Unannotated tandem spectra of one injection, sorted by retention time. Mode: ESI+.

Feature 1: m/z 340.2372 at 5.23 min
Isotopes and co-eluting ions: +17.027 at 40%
241.160: 100%
90.055: 75%
178.879: 75%
128.111: 50%
176.881: 50%
46.909: 25%
53.032: 25%
62.095: 25%
65.890: 25%
84.046: 25%
116.023: 25%
130.090: 25%
177.882: 25%
192.965: 25%
229.289: 25%
241.805: 25%
258.780: 25%
279.107: 25%

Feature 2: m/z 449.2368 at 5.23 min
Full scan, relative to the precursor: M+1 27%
449.232: 100%
175.117: 14%
259.151: 14%
158.094: 9%
174.064: 9%
74.063: 6%
112.087: 6%
144.088: 6%
157.112: 6%
241.132: 6%
242.113: 6%
275.122: 6%
340.244: 6%
405.210: 6%
414.199: 6%
431.229: 6%
41.015: 3%
116.080: 3%

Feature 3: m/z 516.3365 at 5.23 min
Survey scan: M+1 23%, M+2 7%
516.339: 100%
417.265: 29%
449.226: 15%
176.883: 11%
115.021: 7%
158.098: 7%
253.168: 7%
257.168: 7%
370.268: 7%
399.243: 7%
481.278: 7%
106.061: 4%
110.073: 4%
113.073: 4%
122.067: 4%
127.021: 4%
168.962: 4%
213.143: 4%

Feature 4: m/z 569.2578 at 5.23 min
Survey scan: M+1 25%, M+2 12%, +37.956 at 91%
516.349: 100%
116.957: 33%
294.285: 33%
295.984: 33%
372.990: 33%
379.763: 33%
396.838: 33%
400.142: 33%
417.277: 33%
419.081: 33%
464.367: 33%
471.072: 33%
472.195: 33%
473.956: 33%
486.524: 33%
492.151: 33%
525.210: 33%
533.384: 33%

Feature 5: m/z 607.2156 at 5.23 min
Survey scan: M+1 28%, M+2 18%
607.214: 100%
533.176: 35%
563.192: 22%
569.271: 21%
577.192: 17%
545.181: 13%
279.024: 9%
418.104: 9%
90.082: 4%
90.915: 4%
129.039: 4%
141.954: 4%
163.852: 4%
205.156: 4%
224.221: 4%
245.129: 4%
277.725: 4%
321.089: 4%

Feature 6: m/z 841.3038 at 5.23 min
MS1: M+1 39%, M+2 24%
841.297: 100%
607.217: 5%
563.195: 3%
754.641: 2%
806.386: 2%
838.751: 2%
152.105: 1%
176.877: 1%
188.005: 1%
279.013: 1%
372.044: 1%
383.769: 1%
435.095: 1%
448.339: 1%
470.719: 1%
533.176: 1%
574.652: 1%
588.903: 1%

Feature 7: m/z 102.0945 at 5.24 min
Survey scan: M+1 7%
58.066: 100%
41.041: 12%
42.035: 12%
59.073: 12%
43.055: 6%
56.050: 6%
84.062: 6%
86.874: 6%
40.022: 5%
44.014: 5%
44.982: 5%
45.989: 5%
46.997: 5%
50.948: 5%
54.994: 5%
57.038: 5%
58.889: 5%
60.048: 5%

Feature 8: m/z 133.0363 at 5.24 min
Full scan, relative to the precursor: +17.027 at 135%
72.081: 100%
55.056: 35%
53.039: 27%
57.057: 27%
44.980: 18%
56.051: 18%
58.067: 18%
61.013: 18%
74.091: 18%
87.027: 18%
118.091: 18%
41.041: 9%
45.987: 9%
62.005: 9%
70.063: 9%
71.001: 9%
73.091: 9%
85.013: 9%

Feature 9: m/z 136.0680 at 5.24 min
119.038: 100%
136.065: 45%
92.025: 41%
91.056: 40%
55.032: 10%
94.042: 10%
67.029: 7%
82.043: 7%
109.057: 7%
65.017: 5%
77.041: 5%
107.051: 5%

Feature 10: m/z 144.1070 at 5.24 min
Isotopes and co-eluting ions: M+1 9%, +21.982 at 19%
85.032: 100%
58.067: 38%
60.083: 18%
59.075: 9%
57.037: 5%
44.052: 3%
45.057: 3%
119.039: 3%
136.067: 3%

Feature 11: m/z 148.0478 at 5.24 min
74.009: 100%
46.996: 19%
88.025: 12%
120.015: 8%
102.004: 7%
44.979: 7%
58.065: 5%
59.073: 3%
148.046: 3%

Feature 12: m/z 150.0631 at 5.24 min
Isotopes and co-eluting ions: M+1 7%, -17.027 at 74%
61.013: 100%
56.051: 76%
87.029: 19%
74.027: 7%
76.002: 6%
44.980: 3%
57.034: 3%
58.995: 3%
102.056: 3%
104.055: 3%

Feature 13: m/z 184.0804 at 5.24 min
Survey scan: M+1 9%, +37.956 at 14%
125.003: 100%
86.098: 88%
98.987: 72%
149.041: 57%
83.000: 31%
71.074: 24%
121.043: 19%
60.083: 15%
101.011: 15%
111.008: 15%
45.034: 10%
56.053: 10%
61.012: 10%
70.068: 10%
84.995: 10%
104.112: 10%
123.092: 10%
166.076: 10%

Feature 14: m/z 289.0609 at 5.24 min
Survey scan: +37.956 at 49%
186.031: 100%
86.100: 60%
112.025: 60%
125.002: 60%
158.036: 60%
243.048: 60%
87.103: 40%
116.021: 40%
117.076: 40%
140.023: 40%
176.126: 40%
214.028: 40%
215.061: 40%
70.065: 20%
80.049: 20%
100.032: 20%
128.111: 20%
136.080: 20%

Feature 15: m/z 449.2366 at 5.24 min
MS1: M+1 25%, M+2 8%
449.235: 100%
70.067: 18%
175.124: 18%
259.156: 18%
56.049: 12%
140.020: 12%
158.098: 12%
286.159: 12%
388.131: 12%
403.887: 12%
405.213: 12%
414.199: 12%
425.449: 12%
74.062: 6%
81.069: 6%
100.053: 6%
112.092: 6%
116.070: 6%

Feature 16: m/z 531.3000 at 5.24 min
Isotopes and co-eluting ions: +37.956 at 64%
203.107: 100%
416.229: 100%
398.222: 100%
380.204: 80%
449.235: 80%
329.201: 60%
363.179: 60%
370.227: 60%
171.088: 40%
181.068: 40%
200.156: 40%
285.133: 40%
303.140: 40%
304.152: 40%
311.185: 40%
371.217: 40%
388.237: 40%
495.293: 40%

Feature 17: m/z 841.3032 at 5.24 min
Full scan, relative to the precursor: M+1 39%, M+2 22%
841.292: 100%
176.877: 2%
388.231: 2%
40.026: 1%
41.030: 1%
116.071: 1%
117.063: 1%
238.247: 1%
285.085: 1%
308.320: 1%
312.065: 1%
324.184: 1%
329.209: 1%
337.910: 1%
342.006: 1%
343.208: 1%
363.307: 1%
370.687: 1%

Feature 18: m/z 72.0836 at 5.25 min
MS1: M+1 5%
42.035: 100%
57.062: 43%
56.050: 35%
72.083: 26%
55.057: 17%
41.027: 9%
41.745: 9%
44.882: 9%
48.256: 9%
49.975: 9%
51.047: 9%
53.041: 9%
57.643: 9%
40.017: 7%
43.045: 7%
46.924: 7%
49.002: 7%
51.957: 7%

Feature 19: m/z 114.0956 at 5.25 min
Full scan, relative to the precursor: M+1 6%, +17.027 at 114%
43.019: 100%
72.083: 87%
41.040: 79%
55.054: 57%
44.050: 38%
68.052: 38%
60.045: 29%
114.095: 29%
40.010: 10%
42.032: 10%
51.996: 10%
52.907: 10%
53.040: 10%
55.918: 10%
70.067: 10%
94.037: 10%
96.044: 10%
45.995: 8%

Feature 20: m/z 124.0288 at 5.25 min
42.034: 100%
95.062: 6%

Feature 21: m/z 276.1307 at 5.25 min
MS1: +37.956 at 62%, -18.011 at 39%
84.047: 100%
60.045: 67%
98.099: 67%
102.059: 67%
130.053: 67%
161.091: 67%
187.089: 67%
56.044: 33%
78.884: 33%
82.050: 33%
85.030: 33%
98.976: 33%
111.008: 33%
112.040: 33%
121.090: 33%
125.068: 33%
129.851: 33%
134.102: 33%

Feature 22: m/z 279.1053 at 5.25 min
149.029: 100%
201.052: 29%
279.106: 25%
57.070: 13%
98.976: 4%

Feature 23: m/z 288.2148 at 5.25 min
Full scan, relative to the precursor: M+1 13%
175.128: 100%
86.099: 95%
149.027: 63%
60.059: 31%
158.096: 31%
116.076: 21%
130.101: 21%
201.054: 21%
253.172: 21%
288.219: 21%
45.047: 10%
62.025: 10%
69.076: 10%
70.073: 10%
72.083: 10%
95.048: 10%
99.063: 10%
112.092: 10%

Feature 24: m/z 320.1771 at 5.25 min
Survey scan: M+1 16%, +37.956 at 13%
84.084: 100%
130.091: 100%
104.053: 80%
101.111: 60%
146.064: 60%
174.058: 60%
98.064: 40%
129.104: 40%
136.837: 40%
147.122: 40%
175.124: 40%
56.052: 20%
61.013: 20%
69.061: 20%
71.004: 20%
78.064: 20%
88.862: 20%
113.155: 20%

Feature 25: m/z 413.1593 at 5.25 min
162.045: 100%
213.132: 90%
281.115: 75%
136.065: 69%
70.065: 26%
110.073: 17%
176.886: 17%
52.082: 9%
58.001: 9%
58.962: 9%
113.100: 9%
116.070: 9%
120.078: 9%
146.065: 9%
161.093: 9%
171.084: 9%
205.178: 9%
235.088: 9%

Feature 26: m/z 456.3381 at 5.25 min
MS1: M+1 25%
244.171: 100%
456.335: 52%
70.068: 19%
129.112: 12%
162.049: 12%
180.880: 12%
184.087: 12%
185.171: 12%
226.165: 12%
276.831: 12%
357.263: 12%
84.082: 6%
86.098: 6%
101.937: 6%
116.077: 6%
136.064: 6%
147.122: 6%
160.181: 6%

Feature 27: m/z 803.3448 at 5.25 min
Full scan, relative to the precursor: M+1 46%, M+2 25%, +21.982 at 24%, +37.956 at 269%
244.175: 100%
129.111: 50%
176.882: 50%
185.170: 50%
213.173: 50%
283.032: 50%
303.162: 50%
306.069: 50%
347.929: 50%
385.803: 50%
389.278: 50%
402.358: 50%
416.266: 50%
439.171: 50%
456.344: 50%
463.039: 50%
476.447: 50%
483.794: 50%

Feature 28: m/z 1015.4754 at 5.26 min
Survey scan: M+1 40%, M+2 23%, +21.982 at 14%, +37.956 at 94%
803.340: 100%
178.129: 33%
258.886: 33%
263.942: 33%
272.722: 33%
273.263: 33%
287.969: 33%
320.166: 33%
347.682: 33%
369.394: 33%
403.893: 33%
417.730: 33%
448.848: 33%
463.247: 33%
464.455: 33%
468.121: 33%
477.020: 33%
529.133: 33%

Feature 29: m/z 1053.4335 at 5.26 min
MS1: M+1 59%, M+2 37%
1053.438: 100%
1015.448: 27%
44.057: 5%
61.994: 5%
70.914: 5%
78.880: 5%
111.109: 5%
196.968: 5%
198.202: 5%
235.161: 5%
258.983: 5%
290.231: 5%
305.685: 5%
394.299: 5%
404.938: 5%
431.818: 5%
532.799: 5%
533.176: 5%

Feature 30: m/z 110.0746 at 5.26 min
56.052: 100%
93.043: 100%
42.007: 50%
55.049: 50%
68.892: 50%
82.066: 50%
106.116: 50%
49.060: 43%
57.060: 43%
61.970: 43%
64.029: 43%
64.983: 43%
65.954: 43%
66.897: 43%
67.054: 43%
70.013: 43%
71.954: 43%
72.875: 43%

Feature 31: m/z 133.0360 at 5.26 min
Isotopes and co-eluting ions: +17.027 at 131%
72.083: 100%
55.055: 80%
58.069: 60%
58.997: 60%
61.010: 60%
44.050: 40%
44.982: 40%
57.060: 40%
74.087: 40%
87.030: 40%
41.040: 20%
56.052: 20%
70.069: 20%
73.088: 20%
107.959: 20%
118.069: 20%
41.941: 17%
50.916: 17%

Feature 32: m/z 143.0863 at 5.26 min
97.077: 100%
68.052: 47%
82.999: 23%
42.036: 12%
44.051: 12%
70.069: 12%
81.044: 12%
98.071: 12%
126.072: 12%
40.043: 10%
40.960: 10%
43.019: 10%
45.978: 10%
46.963: 10%
48.902: 10%
52.966: 10%
55.944: 10%
56.984: 10%

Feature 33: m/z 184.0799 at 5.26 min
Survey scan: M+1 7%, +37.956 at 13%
125.003: 100%
86.099: 92%
149.041: 82%
121.042: 44%
98.987: 35%
71.075: 32%
111.005: 28%
83.001: 25%
60.082: 13%
104.109: 13%
166.068: 13%
45.037: 10%
58.068: 10%
56.048: 7%
70.065: 7%
80.977: 7%
93.044: 7%
101.011: 7%

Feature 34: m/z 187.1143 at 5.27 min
70.067: 100%

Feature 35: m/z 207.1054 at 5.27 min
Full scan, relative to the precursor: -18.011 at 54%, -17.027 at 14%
74.060: 100%
60.046: 55%
70.069: 37%
56.052: 19%
84.051: 10%
102.055: 10%
120.067: 10%
57.035: 7%
100.025: 7%
106.051: 7%
148.119: 7%
42.035: 3%
44.051: 3%
68.090: 3%
69.039: 3%
81.015: 3%
88.042: 3%
95.033: 3%

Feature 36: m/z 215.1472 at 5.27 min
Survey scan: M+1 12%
72.082: 100%
70.070: 10%
112.080: 8%
58.065: 6%
154.938: 6%
56.049: 4%
60.046: 4%
97.972: 4%
98.979: 4%

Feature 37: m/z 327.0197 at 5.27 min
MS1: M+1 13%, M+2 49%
98.985: 100%
80.974: 16%
153.071: 16%
70.068: 8%
77.046: 8%
83.080: 8%
93.081: 8%
100.080: 8%
122.067: 8%
131.015: 8%
133.114: 8%
134.174: 8%
146.179: 8%
150.060: 8%
154.972: 8%
175.000: 8%
175.119: 8%
189.227: 8%

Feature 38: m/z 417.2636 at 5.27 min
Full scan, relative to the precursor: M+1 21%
417.262: 100%
86.099: 33%
175.124: 22%
271.188: 19%
70.067: 11%
225.129: 10%
399.246: 8%
158.096: 7%
156.120: 5%
197.131: 5%
243.140: 4%
116.071: 3%
112.092: 3%
115.090: 2%
133.103: 2%
288.207: 2%
60.058: 2%
215.152: 2%

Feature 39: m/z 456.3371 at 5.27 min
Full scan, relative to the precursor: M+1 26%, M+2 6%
244.177: 100%
417.262: 71%
86.099: 26%
456.337: 24%
175.122: 14%
84.087: 8%
129.106: 8%
147.117: 8%
185.170: 8%
225.133: 8%
226.163: 8%
271.188: 8%
357.268: 8%
399.263: 8%
70.067: 6%
72.084: 6%
116.077: 6%
180.059: 6%

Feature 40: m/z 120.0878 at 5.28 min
102.095: 100%
58.068: 80%
59.075: 39%
43.020: 10%
60.083: 6%
44.051: 3%
61.032: 3%

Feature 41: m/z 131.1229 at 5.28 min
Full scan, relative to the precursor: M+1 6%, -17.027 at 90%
72.083: 100%
43.019: 23%
55.055: 8%
114.095: 6%
60.048: 5%

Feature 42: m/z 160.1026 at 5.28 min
100.077: 100%
86.008: 26%
60.081: 15%
70.068: 15%
72.087: 15%
114.047: 15%
68.049: 10%
79.955: 10%
99.070: 10%
160.101: 10%
41.043: 5%
54.034: 5%
54.988: 5%
56.962: 5%
58.998: 5%
61.962: 5%
81.062: 5%
82.052: 5%

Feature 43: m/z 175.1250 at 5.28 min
70.067: 100%
60.057: 8%
42.034: 6%
74.006: 6%
132.045: 6%
72.088: 4%
84.083: 4%
98.061: 4%
101.020: 4%
116.071: 4%
130.071: 4%

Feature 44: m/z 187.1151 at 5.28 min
70.067: 100%

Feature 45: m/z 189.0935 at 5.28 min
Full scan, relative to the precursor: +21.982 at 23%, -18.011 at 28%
70.067: 100%
84.083: 16%
71.071: 4%
72.086: 4%
130.090: 4%
171.070: 4%

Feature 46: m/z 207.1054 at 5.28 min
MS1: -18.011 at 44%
60.046: 100%
74.061: 82%
120.067: 15%
56.050: 11%
84.048: 11%
102.059: 11%
42.034: 8%
98.061: 8%
116.073: 8%
128.069: 8%
57.033: 4%
58.066: 4%
67.044: 4%
72.076: 4%
81.961: 4%
83.001: 4%
86.069: 4%
99.041: 4%

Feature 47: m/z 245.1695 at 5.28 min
142.038: 100%
46.067: 40%
70.066: 40%
80.050: 40%
102.009: 40%
113.112: 40%
114.039: 40%
125.019: 40%
158.087: 40%
184.102: 40%
245.167: 40%
40.928: 20%
68.050: 20%
74.064: 20%
82.064: 20%
93.074: 20%
102.967: 20%
103.889: 20%

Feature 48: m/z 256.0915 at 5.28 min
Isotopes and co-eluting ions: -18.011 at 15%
124.044: 100%
142.036: 9%
45.033: 6%
55.021: 6%
57.036: 6%

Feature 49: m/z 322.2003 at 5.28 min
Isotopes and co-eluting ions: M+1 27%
70.069: 100%
130.092: 50%
259.162: 50%
69.032: 25%
74.883: 25%
84.084: 25%
94.927: 25%
97.067: 25%
115.085: 25%
117.079: 25%
120.084: 25%
124.051: 25%
128.945: 25%
140.020: 25%
158.102: 25%
160.906: 25%
175.015: 25%
175.150: 25%

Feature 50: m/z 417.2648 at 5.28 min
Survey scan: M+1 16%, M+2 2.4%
417.262: 100%
86.099: 19%
175.126: 19%
271.188: 11%
225.131: 6%
158.098: 5%
399.255: 4%
70.066: 3%
156.120: 3%
197.131: 2%
112.090: 2%
116.074: 2%
115.089: 2%
288.217: 2%
60.058: 1%
243.146: 1%
387.252: 1%
369.238: 1%

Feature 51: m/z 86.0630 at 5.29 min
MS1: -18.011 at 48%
41.041: 100%
42.021: 100%
43.055: 100%
44.049: 100%
76.883: 100%
45.969: 86%
46.075: 86%
47.030: 86%
49.040: 86%
52.982: 86%
58.892: 86%
59.905: 86%
62.067: 86%
64.027: 86%
64.934: 86%
67.983: 86%
70.067: 86%
70.922: 86%

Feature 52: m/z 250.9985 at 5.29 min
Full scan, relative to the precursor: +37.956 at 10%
223.983: 100%
196.972: 47%
60.085: 11%
176.886: 8%
188.125: 8%
57.894: 4%
58.065: 4%
59.051: 4%
72.078: 4%
90.079: 4%
94.934: 4%
104.102: 4%
114.938: 4%
117.926: 4%
120.061: 4%
133.090: 4%
136.065: 4%
141.058: 4%

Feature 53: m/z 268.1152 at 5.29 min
136.069: 100%
223.990: 85%
196.978: 25%
59.050: 19%
250.993: 19%
85.030: 12%
186.797: 12%
251.995: 12%
72.986: 6%
83.019: 6%
87.893: 6%
90.882: 6%
147.839: 6%
195.085: 6%
203.065: 6%
204.814: 6%
214.086: 6%
228.029: 6%

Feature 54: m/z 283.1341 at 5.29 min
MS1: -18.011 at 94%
144.053: 100%
122.076: 49%
81.045: 33%
123.086: 33%
136.072: 33%
160.909: 33%
265.131: 33%
40.975: 16%
41.910: 16%
65.888: 16%
83.077: 16%
96.067: 16%
98.971: 16%
105.046: 16%
114.003: 16%
137.075: 16%
139.103: 16%
141.060: 16%

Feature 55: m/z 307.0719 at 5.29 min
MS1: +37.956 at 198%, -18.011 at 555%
186.026: 100%
112.022: 83%
140.023: 40%
243.056: 40%
158.033: 24%
160.906: 24%
214.026: 24%
114.047: 16%
204.032: 16%
46.899: 8%
58.999: 8%
64.012: 8%
69.066: 8%
76.027: 8%
84.064: 8%
87.048: 8%
88.025: 8%
92.866: 8%

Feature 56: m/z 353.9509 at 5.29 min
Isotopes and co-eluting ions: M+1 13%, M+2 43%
285.905: 100%
340.934: 47%
341.921: 40%
62.931: 21%
312.922: 21%
313.920: 21%
86.066: 14%
104.078: 14%
182.092: 14%
330.925: 14%
331.927: 14%
58.057: 7%
88.054: 7%
95.125: 7%
109.127: 7%
112.918: 7%
122.936: 7%
135.102: 7%

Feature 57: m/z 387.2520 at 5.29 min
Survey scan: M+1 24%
128.084: 100%
184.077: 100%
72.081: 50%
86.096: 50%
86.863: 50%
89.008: 50%
112.083: 50%
119.853: 50%
130.127: 50%
130.951: 50%
135.874: 50%
138.918: 50%
142.100: 50%
152.022: 50%
157.145: 50%
164.158: 50%
175.130: 50%
184.986: 50%

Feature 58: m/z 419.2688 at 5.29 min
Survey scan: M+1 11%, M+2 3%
419.269: 100%
86.100: 19%
176.128: 12%
175.123: 10%
272.182: 10%
273.191: 10%
227.143: 8%
87.102: 6%
177.133: 6%
226.132: 6%
401.262: 6%
71.087: 4%
112.090: 4%
114.098: 4%
116.080: 4%
117.079: 4%
131.118: 4%
156.115: 4%

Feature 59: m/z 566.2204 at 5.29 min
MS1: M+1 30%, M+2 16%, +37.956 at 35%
262.119: 100%
419.269: 100%
219.087: 60%
247.087: 60%
101.077: 40%
104.058: 40%
130.055: 40%
147.081: 40%
227.128: 40%
245.079: 40%
393.173: 40%
44.987: 20%
72.090: 20%
86.100: 20%
87.098: 20%
155.960: 20%
156.996: 20%
160.842: 20%

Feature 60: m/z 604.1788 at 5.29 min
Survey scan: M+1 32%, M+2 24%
604.174: 100%
376.276: 33%
457.302: 33%
56.050: 16%
64.935: 16%
160.827: 16%
176.026: 16%
177.845: 16%
186.146: 16%
193.870: 16%
203.148: 16%
205.871: 16%
247.091: 16%
262.107: 16%
263.178: 16%
265.779: 16%
282.718: 16%
287.082: 16%

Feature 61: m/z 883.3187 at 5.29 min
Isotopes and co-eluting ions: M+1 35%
883.330: 100%
604.153: 18%
96.963: 9%
120.129: 9%
143.972: 9%
160.888: 9%
163.101: 9%
166.117: 9%
173.856: 9%
182.119: 9%
198.038: 9%
199.028: 9%
224.019: 9%
265.939: 9%
279.191: 9%
287.309: 9%
306.913: 9%
343.852: 9%

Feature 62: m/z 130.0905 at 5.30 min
70.068: 100%
84.084: 22%
56.052: 11%
41.041: 6%
43.044: 6%
68.047: 6%
69.059: 6%
72.966: 6%
119.052: 6%
42.014: 5%
43.986: 5%
45.967: 5%
47.051: 5%
49.002: 5%
51.948: 5%
55.059: 5%
56.947: 5%
58.066: 5%

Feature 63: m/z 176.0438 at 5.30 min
68.051: 100%
70.067: 100%
96.048: 75%
56.049: 50%
71.051: 50%
72.084: 50%
80.050: 50%
108.046: 50%
114.039: 50%
117.073: 50%
159.039: 50%
42.025: 25%
43.056: 25%
55.011: 25%
60.053: 25%
67.054: 25%
68.999: 25%
74.000: 25%

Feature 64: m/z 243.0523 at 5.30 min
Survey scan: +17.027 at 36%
88.040: 100%
43.021: 50%
45.045: 50%
54.049: 50%
64.948: 50%
70.073: 50%
79.067: 50%
85.077: 50%
100.980: 50%
102.972: 50%
108.878: 50%
112.028: 50%
135.084: 50%
140.022: 50%
161.086: 50%
180.091: 50%
182.832: 50%
215.051: 50%

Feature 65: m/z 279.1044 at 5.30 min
149.026: 100%
279.102: 27%
201.052: 16%
57.073: 8%
41.040: 3%

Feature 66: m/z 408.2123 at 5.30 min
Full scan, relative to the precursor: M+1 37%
149.031: 100%
126.064: 80%
138.059: 48%
144.068: 48%
201.048: 48%
204.090: 48%
60.048: 32%
84.047: 32%
186.089: 32%
205.127: 32%
253.132: 32%
53.072: 16%
57.071: 16%
72.084: 16%
96.047: 16%
127.040: 16%
134.894: 16%
150.057: 16%

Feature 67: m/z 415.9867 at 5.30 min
71.087: 100%
111.042: 100%
129.061: 100%
46.066: 50%
68.087: 50%
75.954: 50%
84.086: 50%
86.094: 50%
90.093: 50%
101.066: 50%
126.050: 50%
138.053: 50%
253.083: 50%
270.078: 50%
353.934: 50%
355.106: 50%
358.259: 50%
271.806: 43%

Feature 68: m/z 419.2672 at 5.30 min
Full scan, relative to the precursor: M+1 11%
419.262: 100%
86.100: 13%
175.126: 9%
176.130: 9%
272.193: 9%
227.134: 7%
87.103: 5%
116.076: 5%
177.129: 5%
271.192: 5%
273.186: 5%
377.247: 5%
401.253: 5%
85.100: 4%
88.107: 4%
115.090: 4%
149.029: 4%
156.120: 4%

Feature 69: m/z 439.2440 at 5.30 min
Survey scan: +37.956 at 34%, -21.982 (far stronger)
283.138: 100%
379.210: 100%
419.280: 100%
176.890: 67%
377.198: 67%
421.239: 67%
57.059: 33%
146.896: 33%
173.075: 33%
175.093: 33%
175.208: 33%
189.118: 33%
205.961: 33%
227.141: 33%
236.744: 33%
237.867: 33%
240.798: 33%
261.743: 33%

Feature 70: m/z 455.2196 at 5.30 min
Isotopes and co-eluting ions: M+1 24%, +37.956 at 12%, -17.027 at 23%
455.224: 100%
299.119: 44%
395.176: 44%
437.217: 33%
438.193: 22%
46.044: 11%
116.071: 11%
120.086: 11%
150.062: 11%
162.024: 11%
184.056: 11%
223.109: 11%
233.063: 11%
243.115: 11%
257.139: 11%
287.144: 11%
292.061: 11%
300.786: 11%

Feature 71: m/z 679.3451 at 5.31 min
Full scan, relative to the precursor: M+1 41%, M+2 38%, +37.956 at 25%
455.218: 100%
78.900: 50%
86.111: 50%
157.002: 50%
173.147: 50%
176.882: 50%
178.798: 50%
184.072: 50%
201.903: 50%
257.994: 50%
265.158: 50%
288.157: 50%
310.129: 50%
319.223: 50%
349.369: 50%
388.081: 50%
395.179: 50%
445.976: 50%

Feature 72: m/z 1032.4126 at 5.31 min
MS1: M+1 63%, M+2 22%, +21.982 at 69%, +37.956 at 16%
525.396: 100%
423.321: 67%
549.917: 67%
679.347: 67%
751.748: 67%
178.897: 33%
180.939: 33%
194.955: 33%
197.076: 33%
226.022: 33%
243.115: 33%
252.964: 33%
291.264: 33%
298.320: 33%
318.012: 33%
324.371: 33%
331.866: 33%
345.090: 33%

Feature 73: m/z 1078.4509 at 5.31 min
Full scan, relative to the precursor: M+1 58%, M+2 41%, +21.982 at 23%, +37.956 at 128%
1032.415: 100%
368.215: 67%
457.341: 67%
459.833: 67%
520.217: 67%
638.838: 67%
669.850: 67%
710.255: 67%
825.498: 67%
837.375: 67%
936.648: 67%
981.072: 67%
985.122: 67%
192.896: 33%
208.064: 33%
210.796: 33%
220.883: 33%
237.045: 33%

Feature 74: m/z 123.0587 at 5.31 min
80.052: 100%
42.035: 69%
78.037: 33%
77.040: 14%
123.058: 14%
41.027: 7%
53.042: 7%
51.024: 4%
62.928: 4%
66.956: 4%
79.047: 4%
82.054: 4%
96.049: 4%
110.129: 4%
112.134: 4%
48.944: 3%
53.929: 3%
55.040: 3%

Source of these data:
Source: Homo sapiens
MS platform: ABI Sciex 6600 TripleTOF
Strain: MCF-7
Material: breast cancer cells
Genotype: YEATS6 knockdown
Run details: chromatography: Reversed phase; ACQUITY UPLC BEH Amide (100 x 2.1mm,1.7um); sample source: MCF-7 cell
Dataset: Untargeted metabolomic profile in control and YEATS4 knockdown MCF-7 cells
